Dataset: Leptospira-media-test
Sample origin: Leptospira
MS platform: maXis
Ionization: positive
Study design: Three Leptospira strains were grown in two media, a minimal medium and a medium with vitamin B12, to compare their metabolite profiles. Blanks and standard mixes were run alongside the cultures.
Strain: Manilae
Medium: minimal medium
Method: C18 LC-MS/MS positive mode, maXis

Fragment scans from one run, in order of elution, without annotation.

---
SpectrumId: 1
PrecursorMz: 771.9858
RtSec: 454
peak_mz: [89.061, 133.086, 255.228, 283.208, 283.263, 284.266, 305.155, 309.277, 437.237, 753.105]
y: [4, 17, 5, 5, 100, 19, 5, 5, 6, 5]

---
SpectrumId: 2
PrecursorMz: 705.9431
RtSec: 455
peak_mz: [89.061, 133.084, 177.112, 184.074, 239.241, 283.178, 283.263, 284.267, 309.277, 331.178]
y: [7, 14, 7, 10, 5, 5, 100, 21, 10, 6]

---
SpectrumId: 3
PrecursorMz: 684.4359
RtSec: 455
peak_mz: [133.085, 155.070, 177.109, 239.236, 283.263, 284.265, 309.279, 437.234, 664.723, 665.393]
y: [19, 4, 7, 6, 100, 14, 4, 6, 5, 4]

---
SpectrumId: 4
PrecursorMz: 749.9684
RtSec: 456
peak_mz: [89.061, 133.085, 177.113, 283.263, 284.267, 285.270, 287.146, 311.293, 437.230, 727.945]
y: [6, 13, 4, 100, 14, 4, 3, 5, 4, 4]

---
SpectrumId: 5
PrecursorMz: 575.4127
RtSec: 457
peak_mz: [133.085, 283.264, 309.281, 573.328, 573.846, 575.413]
y: [3, 11, 4, 3, 2, 100]

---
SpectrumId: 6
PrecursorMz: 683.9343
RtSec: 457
peak_mz: [133.086, 155.072, 255.230, 283.262, 284.265, 309.274, 310.295, 437.229, 665.056, 680.404]
y: [20, 8, 23, 100, 25, 18, 5, 5, 7, 5]

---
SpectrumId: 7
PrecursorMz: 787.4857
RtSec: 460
peak_mz: [133.085, 265.251, 283.258, 309.279, 310.280, 311.296, 784.470, 784.957, 785.479, 785.955]
y: [27, 8, 8, 100, 29, 13, 26, 24, 12, 8]

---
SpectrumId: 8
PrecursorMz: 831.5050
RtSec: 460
peak_mz: [89.059, 133.084, 177.110, 309.278, 310.283, 525.285, 828.490, 828.994, 829.488, 831.499]
y: [6, 10, 6, 62, 16, 4, 13, 14, 7, 100]

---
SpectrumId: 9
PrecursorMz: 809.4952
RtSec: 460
peak_mz: [133.086, 177.112, 309.278, 310.283, 419.232, 481.261, 806.482, 806.982, 807.473, 809.491]
y: [14, 6, 84, 26, 8, 7, 15, 24, 8, 100]

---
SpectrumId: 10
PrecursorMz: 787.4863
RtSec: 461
peak_mz: [89.060, 133.087, 283.259, 309.231, 309.278, 310.281, 437.239, 784.476, 784.962, 785.444]
y: [7, 19, 6, 5, 100, 14, 6, 16, 16, 7]

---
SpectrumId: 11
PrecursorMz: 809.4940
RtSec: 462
peak_mz: [89.059, 133.087, 177.114, 309.280, 310.282, 311.290, 806.480, 806.978, 807.481, 809.488]
y: [8, 18, 6, 64, 22, 11, 20, 18, 10, 100]

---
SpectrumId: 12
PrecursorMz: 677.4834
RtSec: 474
peak_mz: [311.295, 677.481]
y: [17, 100]

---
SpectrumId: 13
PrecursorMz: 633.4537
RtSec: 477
peak_mz: [311.289, 633.454]
y: [11, 100]

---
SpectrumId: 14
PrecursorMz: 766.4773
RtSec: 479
peak_mz: [87.046, 89.060, 133.085, 177.112, 311.293, 312.300, 763.457, 763.967, 764.456, 766.468]
y: [5, 7, 17, 5, 44, 10, 7, 8, 9, 100]

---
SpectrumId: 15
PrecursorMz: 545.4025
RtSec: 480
peak_mz: [543.153, 545.403]
y: [5, 100]

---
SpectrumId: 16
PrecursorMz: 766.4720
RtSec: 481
peak_mz: [89.058, 133.086, 155.070, 177.109, 311.295, 312.299, 481.259, 763.475, 763.961, 766.469]
y: [3, 8, 4, 3, 38, 10, 3, 6, 6, 100]

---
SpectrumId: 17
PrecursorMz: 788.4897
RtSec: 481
peak_mz: [89.057, 133.084, 177.112, 311.292, 312.299, 481.265, 785.473, 785.979, 786.977, 788.483]
y: [5, 8, 4, 45, 8, 4, 8, 5, 3, 100]

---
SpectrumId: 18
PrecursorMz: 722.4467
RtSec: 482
peak_mz: [89.063, 133.084, 311.294, 312.294, 345.236, 578.525, 719.440, 719.935, 720.925, 722.441]
y: [4, 10, 44, 9, 4, 4, 8, 5, 4, 100]

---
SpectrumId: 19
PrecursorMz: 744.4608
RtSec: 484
peak_mz: [89.061, 133.087, 155.068, 311.294, 312.297, 481.260, 741.450, 741.943, 742.452, 744.456]
y: [6, 12, 2, 45, 11, 2, 6, 6, 3, 100]

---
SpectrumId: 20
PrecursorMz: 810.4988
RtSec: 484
peak_mz: [89.060, 133.086, 177.111, 311.294, 312.300, 481.259, 722.459, 807.493, 807.985, 810.495]
y: [5, 9, 5, 50, 13, 4, 3, 6, 6, 100]

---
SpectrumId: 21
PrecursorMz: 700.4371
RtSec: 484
peak_mz: [89.060, 133.087, 177.111, 311.294, 312.298, 313.307, 697.420, 697.920, 698.420, 700.431]
y: [6, 12, 6, 47, 13, 3, 8, 7, 5, 100]

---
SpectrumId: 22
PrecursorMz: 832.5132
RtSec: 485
peak_mz: [133.086, 177.110, 311.293, 312.299, 766.462, 766.981, 829.499, 829.996, 830.497, 832.509]
y: [13, 6, 57, 13, 5, 5, 7, 9, 4, 100]

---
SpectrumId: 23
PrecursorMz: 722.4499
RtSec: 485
peak_mz: [89.060, 133.085, 177.110, 311.294, 312.298, 719.438, 719.920, 720.437, 720.941, 722.442]
y: [6, 9, 5, 63, 13, 7, 6, 4, 3, 100]

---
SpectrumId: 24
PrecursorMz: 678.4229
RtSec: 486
peak_mz: [133.085, 177.111, 287.146, 311.295, 312.297, 675.413, 675.907, 676.418, 678.418]
y: [8, 4, 6, 42, 11, 12, 6, 3, 100]

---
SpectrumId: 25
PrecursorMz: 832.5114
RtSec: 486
peak_mz: [133.087, 311.294, 312.299, 744.449, 766.461, 829.503, 830.002, 830.496, 831.000, 832.506]
y: [16, 62, 10, 6, 6, 10, 11, 5, 4, 100]

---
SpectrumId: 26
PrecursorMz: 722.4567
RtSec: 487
peak_mz: [87.044, 89.060, 133.085, 177.111, 311.294, 312.300, 481.263, 719.431, 719.936, 720.440]
y: [4, 10, 17, 8, 100, 22, 5, 13, 13, 6]

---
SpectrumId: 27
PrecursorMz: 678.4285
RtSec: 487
peak_mz: [89.061, 133.086, 184.072, 287.148, 311.293, 312.298, 437.233, 675.413, 675.910, 676.405]
y: [8, 18, 9, 6, 100, 20, 8, 13, 11, 6]

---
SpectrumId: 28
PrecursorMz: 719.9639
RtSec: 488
peak_mz: [89.061, 133.085, 137.058, 177.113, 287.144, 311.293, 312.297, 577.525, 578.522, 717.478]
y: [4, 12, 4, 9, 4, 100, 21, 11, 4, 13]

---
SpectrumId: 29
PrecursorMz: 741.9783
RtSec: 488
peak_mz: [87.044, 133.087, 177.112, 217.112, 239.149, 287.148, 311.296, 312.298, 481.262, 678.420]
y: [5, 22, 9, 4, 6, 5, 100, 24, 5, 6]

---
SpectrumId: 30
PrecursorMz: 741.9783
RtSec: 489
peak_mz: [89.059, 133.087, 155.070, 177.114, 217.103, 311.295, 312.298, 331.176, 481.261, 656.912]
y: [6, 18, 4, 4, 3, 100, 17, 4, 4, 4]
